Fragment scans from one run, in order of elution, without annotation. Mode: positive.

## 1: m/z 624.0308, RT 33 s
+++ [over 50%]: 622.028
++ [10 to 50%]: 540.005
+ [up to 10%]: 289.941,331.952,351.957,393.969,413.974,415.970,455.985,475.991,477.988,541.007,558.014,624.031

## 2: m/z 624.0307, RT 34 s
+++ [over 50%]: 622.028
++ [10 to 50%]: 540.004
+ [up to 10%]: 289.941,331.952,351.958,393.968,413.975,415.970,455.985,475.991,477.987,541.006,558.014,624.029

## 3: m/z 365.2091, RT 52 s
+++ [over 50%]: 129.102,141.102,147.111,157.096,185.092,262.137,284.123
++ [10 to 50%]: 130.084,131.087,158.100,167.082,169.095,173.127,184.105,185.165,195.076,212.138,213.161,226.114,238.116,244.127,245.112,249.103,256.128,285.130,302.130,333.177,334.176

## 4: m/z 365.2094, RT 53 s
+++ [over 50%]: 147.112,157.096,185.090,185.163,262.139,284.123
++ [10 to 50%]: 129.101,130.086,141.101,158.103,167.080,169.096,173.123,184.111,186.168,209.089,212.135,213.159,226.116,227.105,238.117,239.119,244.127,256.127,263.141,302.135,333.175
+ [up to 10%]: 254.110

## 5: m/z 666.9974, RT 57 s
+++ [over 50%]: 622.024
++ [10 to 50%]: 540.002,623.026
+ [up to 10%]: 113.978,289.937,290.923,310.930,331.950,349.981,361.268,393.965,443.846,455.981,458.032,475.987,477.986,478.988,488.590,509.099,513.941,547.847,558.016,618.019,622.141,622.339,623.184,623.735,624.036

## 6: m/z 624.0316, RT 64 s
+++ [over 50%]: 622.028
++ [10 to 50%]: 540.004
+ [up to 10%]: 289.942,331.953,351.959,393.969,413.975,415.970,455.985,475.991,477.988,541.005,558.014,624.031

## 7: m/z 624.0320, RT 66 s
+++ [over 50%]: 622.029
++ [10 to 50%]: 540.004
+ [up to 10%]: 289.941,331.953,351.960,393.969,413.975,415.971,455.985,457.981,475.992,477.987,541.006,558.015,624.030

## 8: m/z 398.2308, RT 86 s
+++ [over 50%]: 115.958
++ [10 to 50%]: 113.963,116.962,133.970,136.952,208.924,227.932,230.928,243.936,245.937,247.934,248.971,273.307,287.957,304.979,306.971,309.956,328.180,333.945,353.960,355.955,359.897,365.200,371.223,375.954,391.973,393.963,395.961

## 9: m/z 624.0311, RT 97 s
+++ [over 50%]: 622.028
++ [10 to 50%]: 540.004
+ [up to 10%]: 289.942,331.952,351.959,393.969,413.975,415.971,455.985,475.992,477.987,541.006,558.014,624.031

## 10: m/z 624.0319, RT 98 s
+++ [over 50%]: 622.029
++ [10 to 50%]: 540.004
+ [up to 10%]: 269.935,331.953,351.958,393.969,413.975,415.971,455.985,457.981,475.991,477.988,541.006,558.015,624.031

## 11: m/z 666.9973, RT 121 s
+++ [over 50%]: 622.027
++ [10 to 50%]: 540.005,623.031
+ [up to 10%]: 300.259,309.947,311.989,340.156,341.216,350.952,351.959,352.949,359.244,416.000,426.493,439.143,440.861,457.988,477.985,478.993,498.002,518.000,519.001,527.125,541.005,567.619,602.015,622.135,622.169

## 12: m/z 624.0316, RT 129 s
+++ [over 50%]: 622.029
++ [10 to 50%]: 540.004
+ [up to 10%]: 289.943,331.953,351.959,393.969,413.975,415.971,455.986,475.992,477.987,541.006,558.015,624.031

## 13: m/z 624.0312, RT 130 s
+++ [over 50%]: 622.029
++ [10 to 50%]: 540.005
+ [up to 10%]: 331.952,351.958,393.968,413.976,415.970,455.985,475.992,477.987,541.007,558.015,624.030

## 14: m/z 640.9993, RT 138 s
+++ [over 50%]: 602.021
++ [10 to 50%]: 393.964
+ [up to 10%]: 168.968,171.973,179.014,225.965,246.918,271.928,303.197,331.212,331.291,332.918,335.177,341.870,351.955,370.955,395.964,403.024,413.977,423.882,436.000,451.251,538.011,551.002,573.064,582.008,583.009,617.954

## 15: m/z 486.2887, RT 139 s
+++ [over 50%]: 187.108
++ [10 to 50%]: 157.095,167.081,185.163,213.158,274.138
+ [up to 10%]: 130.963,146.857,181.052,183.114,185.086,186.099,188.107,201.128,210.175,214.163,238.096,240.954,245.892,248.906,256.150,287.239,301.131,329.737,369.207,380.184,395.237,410.992

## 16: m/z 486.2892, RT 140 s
+++ [over 50%]: 187.105
++ [10 to 50%]: 149.140,157.096,161.921,167.081,185.087,185.164,213.163,229.104,243.162,267.863,274.143,275.157,282.182,323.240,347.190,405.995
+ [up to 10%]: 179.022,186.094,186.169,214.156,253.075,299.887,300.189,316.924,352.160,365.135,371.951

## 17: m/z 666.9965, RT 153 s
+++ [over 50%]: 622.025
++ [10 to 50%]: 540.002,623.028
+ [up to 10%]: 120.966,150.935,153.901,184.880,204.978,208.967,268.980,289.932,292.104,329.965,340.944,354.001,363.879,372.944,389.845,393.973,458.960,475.995,478.976,558.020,602.023,603.132,609.573,620.354,646.466

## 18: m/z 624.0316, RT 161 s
+++ [over 50%]: 622.028
++ [10 to 50%]: 540.005
+ [up to 10%]: 289.942,331.952,351.958,393.968,413.975,415.971,455.986,475.991,477.988,541.005,558.014,624.031

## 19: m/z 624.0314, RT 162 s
+++ [over 50%]: 622.029
++ [10 to 50%]: 540.004
+ [up to 10%]: 331.952,351.958,393.969,413.975,415.970,455.985,475.993,477.987,541.005,558.014,624.030

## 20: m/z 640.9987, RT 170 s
+++ [over 50%]: 602.021
++ [10 to 50%]: 165.945,183.076,197.128,211.112,212.165,213.081,252.130,262.151,274.099,286.108,313.197,337.200,358.907,366.169,395.960,415.125,429.862,448.266,455.991,475.246,517.998,519.992,540.006,582.015,597.240,622.020,638.797

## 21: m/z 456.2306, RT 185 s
+++ [over 50%]: 110.070,156.075,159.076
++ [10 to 50%]: 129.064,141.068,157.133,158.091,158.988,171.076,181.059,187.069,198.090,216.097,227.113,228.111,285.154,287.135,308.161,326.183,341.177,358.186,400.214,435.228,453.284
+ [up to 10%]: 99.057,157.078,181.106,199.112

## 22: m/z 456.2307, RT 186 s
+++ [over 50%]: 156.075,158.092,159.076,216.096,227.115
++ [10 to 50%]: 55.915,105.093,110.070,111.054,114.057,141.064,147.113,160.079,186.087,187.072,215.990,216.133,248.100,249.125,252.134,287.136,297.119,329.175,342.367,398.235,417.169,439.220,447.215

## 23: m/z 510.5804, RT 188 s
+++ [over 50%]: 110.070,136.075,175.118,488.279
++ [10 to 50%]: 116.067,129.063,137.079,155.081,157.133,158.091,173.091,181.106,201.084,209.103,227.101,258.109,266.124,269.124,287.134,304.159,337.158,337.195,379.184,394.182,408.230,417.241,436.228,493.248

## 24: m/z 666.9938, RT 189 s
+++ [over 50%]: 622.028
++ [10 to 50%]: 393.982,540.005,540.999,582.007,623.025
+ [up to 10%]: 126.876,136.078,173.046,182.080,207.126,248.752,272.125,291.191,327.172,352.108,399.234,414.951,425.738,440.227,475.994,478.984,488.581,493.201,525.069,533.171,602.298,624.032

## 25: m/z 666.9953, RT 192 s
+++ [over 50%]: 622.026
++ [10 to 50%]: 540.007,558.007
+ [up to 10%]: 116.072,128.081,130.103,155.122,200.098,207.123,240.125,254.935,290.929,331.946,411.992,430.117,457.976,472.758,477.979,531.135,532.712,542.714,602.020,603.010,609.784,623.029,624.040,626.048,626.329

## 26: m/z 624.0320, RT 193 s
+++ [over 50%]: 622.029
++ [10 to 50%]: 540.004
+ [up to 10%]: 289.942,331.952,351.958,393.969,413.976,415.971,455.986,475.992,477.987,541.005,558.015,624.031

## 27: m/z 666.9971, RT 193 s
+++ [over 50%]: 622.025
++ [10 to 50%]: 540.001,623.030
+ [up to 10%]: 165.101,169.099,174.968,216.110,224.104,227.944,270.982,271.021,304.181,340.996,410.207,414.044,475.983,477.969,503.232,541.011,553.768,555.294,558.023,563.785,602.025,621.315,624.028,645.784,664.717

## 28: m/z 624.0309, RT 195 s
+++ [over 50%]: 622.029
++ [10 to 50%]: 540.004
+ [up to 10%]: 331.951,351.958,393.969,413.974,415.971,455.985,475.992,477.987,541.007,558.015,624.032

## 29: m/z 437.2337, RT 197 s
+++ [over 50%]: 437.235
++ [10 to 50%]: 110.071,120.079,129.107,149.026,158.996,162.106,227.115,250.123,290.154,356.211
+ [up to 10%]: 63.892,159.096,167.035,171.113,178.846,180.939,183.114,192.950,207.140,234.074,283.910,293.022,321.217,329.838,331.211,343.154,371.782

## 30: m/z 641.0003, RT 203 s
+++ [over 50%]: 602.021
++ [10 to 50%]: 129.105,154.049,199.106,214.998,218.037,297.994,310.997,323.240,325.259,333.110,341.157,369.677,428.260,441.512,444.185,455.985,518.001,522.671,582.013,589.743,597.952,603.023
+ [up to 10%]: 341.242,397.017,415.960,432.934,561.988

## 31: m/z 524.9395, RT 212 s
+++ [over 50%]: 201.122,213.085,226.155
++ [10 to 50%]: 98.062,116.068,129.102,138.087,141.100,156.102,171.077,183.114,184.097,189.084,199.106,202.128,222.124,227.157,229.120,256.124,284.124,285.126,286.140,298.140,303.115,337.178,383.191,385.167,471.327

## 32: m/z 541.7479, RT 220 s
+++ [over 50%]: 209.102
++ [10 to 50%]: 110.069,132.102,136.084,166.060,181.104,186.082,187.125,192.074,209.141,210.110,212.103,213.105,230.744,237.135,247.119,258.924,267.937,328.180,331.917,339.698,352.160,396.170,397.207,426.124,440.773,467.180,538.230

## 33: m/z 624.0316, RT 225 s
+++ [over 50%]: 622.029
++ [10 to 50%]: 540.004
+ [up to 10%]: 289.942,331.952,351.959,393.969,413.974,415.971,455.986,475.992,477.988,541.005,558.015,624.031

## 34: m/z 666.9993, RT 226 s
+++ [over 50%]: 622.027
++ [10 to 50%]: 539.998,602.019,623.028
+ [up to 10%]: 110.071,120.076,192.884,212.102,215.145,216.139,226.114,258.115,288.122,292.179,309.935,327.093,339.159,351.161,371.234,393.973,456.991,477.975,486.913,497.031,512.514,541.012,545.547,621.547

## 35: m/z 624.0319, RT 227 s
+++ [over 50%]: 622.029
++ [10 to 50%]: 540.004
+ [up to 10%]: 331.952,351.959,393.969,413.975,415.970,455.986,475.993,477.989,541.005,558.015,624.031

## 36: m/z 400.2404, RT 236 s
+++ [over 50%]: 115.959
++ [10 to 50%]: 98.958,113.962,120.079,125.990,133.970,143.116,157.096,158.094,171.113,173.128,187.109,197.098,227.896,229.917,245.121,246.913,249.976,255.148,268.983,271.931,285.957,290.921,311.948,316.984,331.947,357.214,393.960

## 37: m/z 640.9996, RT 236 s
+++ [over 50%]: 602.018
++ [10 to 50%]: 102.054,152.055,181.094,209.177,246.141,264.144,273.116,302.800,310.972,311.944,323.194,354.993,371.196,393.966,394.072,455.975,457.709,466.911,520.001,534.310,538.006,539.993,542.048,562.010,582.010,603.014,603.152

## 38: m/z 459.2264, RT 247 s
+++ [over 50%]: 110.071,136.075,235.117,237.123
++ [10 to 50%]: 120.080,121.084,129.100,130.086,147.113,162.101,166.059,174.091,192.102,195.087,197.103,198.083,207.123,212.118,219.113,225.096,257.138,283.141,285.133,369.670,400.160
+ [up to 10%]: 236.122,238.126,353.154

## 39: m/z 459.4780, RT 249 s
+++ [over 50%]: 110.071,136.075
++ [10 to 50%]: 120.080,129.102,130.086,147.112,166.060,174.091,192.102,200.101,207.121,212.116,225.098,235.117,237.121,257.138,283.141,285.134,382.148,400.160
+ [up to 10%]: 101.069,119.049,137.077,138.066,162.099,246.179,282.121,382.182

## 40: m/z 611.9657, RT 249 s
+++ [over 50%]: 237.122
++ [10 to 50%]: 110.070,120.080,136.075,147.113,166.060,192.100,207.121,235.118,246.181,257.137,265.119,285.129,382.188,589.332
+ [up to 10%]: 130.086,195.085,200.100,212.111,233.122,236.124,238.122,258.138,355.184,400.159,441.680,442.191,595.300

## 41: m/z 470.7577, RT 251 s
+++ [over 50%]: 120.080
++ [10 to 50%]: 103.055,110.070,121.086,139.086,147.110,171.111,181.096,199.104,207.109,207.114,213.131,233.163,248.158,282.134,300.162,341.183,349.209,429.252,442.233,446.255
+ [up to 10%]: 155.083,187.114,199.070,245.131,305.691,354.361,447.248

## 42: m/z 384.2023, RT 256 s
+++ [over 50%]: 141.006,234.108,296.187,331.212,384.201
++ [10 to 50%]: 98.950,108.888,147.115,151.006,154.944,161.038,163.021,168.000,176.085,207.057,218.099,220.096,221.032,245.228,311.375,312.379,313.204,313.255,333.230,366.999,371.978,381.146,381.197

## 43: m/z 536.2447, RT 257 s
+++ [over 50%]: 110.071,136.075,235.117,237.121
++ [10 to 50%]: 119.052,120.080,130.048,147.075,166.061,192.100,195.088,203.129,208.125,218.147,225.098,247.112,257.139,266.123,282.117,285.132,353.161,355.178,397.682,432.203,463.213,480.724,481.206,500.227

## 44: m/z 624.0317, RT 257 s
+++ [over 50%]: 622.028
++ [10 to 50%]: 540.005
+ [up to 10%]: 289.942,331.953,351.959,393.969,413.976,415.971,455.986,475.992,477.987,541.006,558.015,624.030

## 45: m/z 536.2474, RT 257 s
+++ [over 50%]: 237.122
++ [10 to 50%]: 110.070,120.082,130.067,144.997,147.073,162.100,176.100,192.102,193.096,195.082,197.128,202.085,207.123,219.111,227.119,235.120,236.123,238.124,245.131,257.138,264.124,267.105,277.142,285.132,362.126,362.168,497.205

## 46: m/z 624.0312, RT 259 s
+++ [over 50%]: 622.029
++ [10 to 50%]: 540.005
+ [up to 10%]: 331.952,351.959,393.969,413.976,415.971,455.986,475.992,477.988,541.008,558.014,624.033

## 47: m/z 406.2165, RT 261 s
+++ [over 50%]: 406.215
++ [10 to 50%]: 129.121,131.070,133.086,144.074,155.065,166.086,175.152,177.110,187.999,189.014,189.041,222.097,233.063,239.956,243.975,251.075,260.253,295.199,321.124,331.987,337.198,339.218,350.942,359.244,383.225,395.715,404.217

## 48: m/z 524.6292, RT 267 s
+++ [over 50%]: 120.080,233.165,270.143
++ [10 to 50%]: 121.084,129.102,158.090,159.113,161.090,171.075,175.117,185.128,187.105,197.126,201.125,216.132,240.132,261.159,271.147,274.139,288.155,301.214,321.151,357.181,411.188,445.141,450.251,466.268,480.234

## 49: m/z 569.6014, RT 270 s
+++ [over 50%]: 110.071,136.075,237.122
++ [10 to 50%]: 120.080,129.100,162.104,166.061,176.111,192.096,193.096,207.124,212.115,228.135,229.116,235.117,238.126,265.116,283.154,285.132,311.134,325.157,369.159,401.151,417.688,432.191,485.736,533.752,566.753

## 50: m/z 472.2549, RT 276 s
+++ [over 50%]: 472.255
++ [10 to 50%]: 133.085,144.076,270.109,469.242,469.742,470.249
+ [up to 10%]: 131.075,141.100,143.112,152.055,152.956,174.070,177.111,189.048,196.086,221.129,229.077,243.119,256.945,262.132,309.193,317.055,333.836,385.072,421.655,469.780,470.745

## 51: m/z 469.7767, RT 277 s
+++ [over 50%]: 133.084,144.077,177.111,178.116,247.081
++ [10 to 50%]: 115.958,129.105,135.088,154.993,174.071,183.069,188.100,218.098,233.063,240.115,263.970,264.128,271.116,277.107,292.145,306.140,323.984,357.718,381.228,403.963,406.864,425.214,447.227

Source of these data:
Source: Homo sapiens
Instrument: maXis
Sample: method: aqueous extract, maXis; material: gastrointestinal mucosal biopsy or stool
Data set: Human dataset
Accession: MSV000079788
